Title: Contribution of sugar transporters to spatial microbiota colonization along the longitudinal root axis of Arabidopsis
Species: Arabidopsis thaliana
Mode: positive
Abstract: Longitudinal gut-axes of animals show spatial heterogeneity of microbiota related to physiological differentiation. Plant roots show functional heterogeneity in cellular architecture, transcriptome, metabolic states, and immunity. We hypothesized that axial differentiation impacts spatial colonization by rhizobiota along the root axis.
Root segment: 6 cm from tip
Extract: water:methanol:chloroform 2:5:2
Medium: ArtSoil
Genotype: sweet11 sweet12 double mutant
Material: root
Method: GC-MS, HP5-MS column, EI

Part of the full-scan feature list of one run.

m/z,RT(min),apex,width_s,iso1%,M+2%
111.1,15.63,8.7e3,2,-,-
61.0,15.63,8.5e3,2,8,11
105.0,15.63,7.9e3,2,-,-
84.1,15.63,7.7e3,2,-,-
109.1,15.63,7.5e3,2,-,-
71.1,15.63,7.4e3,2,-,-
189.1,15.93,7.7e3,2,22,-
259.1,15.94,1.5e4,2,29,12
258.1,16.00,1.3e4,2,-,-
204.1,16.12,1.5e4,2,23,11
265.1,16.24,1.8e4,2,27,-
305.1,16.24,8.2e4,2,31,15
217.1,16.24,7.7e4,2,20,9
73.1,16.24,5.5e4,3,10,-
318.1,16.24,4.3e4,2,-,-
191.1,16.24,3.8e4,2,21,11
204.1,16.24,1.7e4,3,-,-
133.0,16.24,1.0e4,3,-,-
129.0,16.24,9.3e3,2,-,-
103.0,16.24,9.0e3,3,15,-
320.1,16.24,8.5e3,2,31,9
433.2,16.24,7.5e3,2,45,19
319.1,16.25,1.8e4,2,-,-
432.2,16.25,8.7e3,2,-,-
221.1,16.25,9.8e3,3,-,-
281.0,16.26,7.7e3,3,30,16
355.1,16.27,1.3e4,2,38,28
327.3,16.44,7.7e3,2,30,11
157.1,16.70,7.2e3,3,14,10
337.2,16.86,7.4e3,2,34,-
117.0,16.89,7.8e3,6,-,-
314.3,16.91,1.6e4,2,26,8
333.1,16.97,9.8e3,2,30,17
357.2,16.99,2.8e4,2,29,11
73.1,17.05,2.2e5,2,11,-
75.0,17.05,1.7e5,2,8,9
133.0,17.05,5.2e4,2,-,-
97.1,17.05,2.4e4,2,-,-
83.1,17.05,2.2e4,2,-,-
159.1,17.05,1.7e4,2,19,7
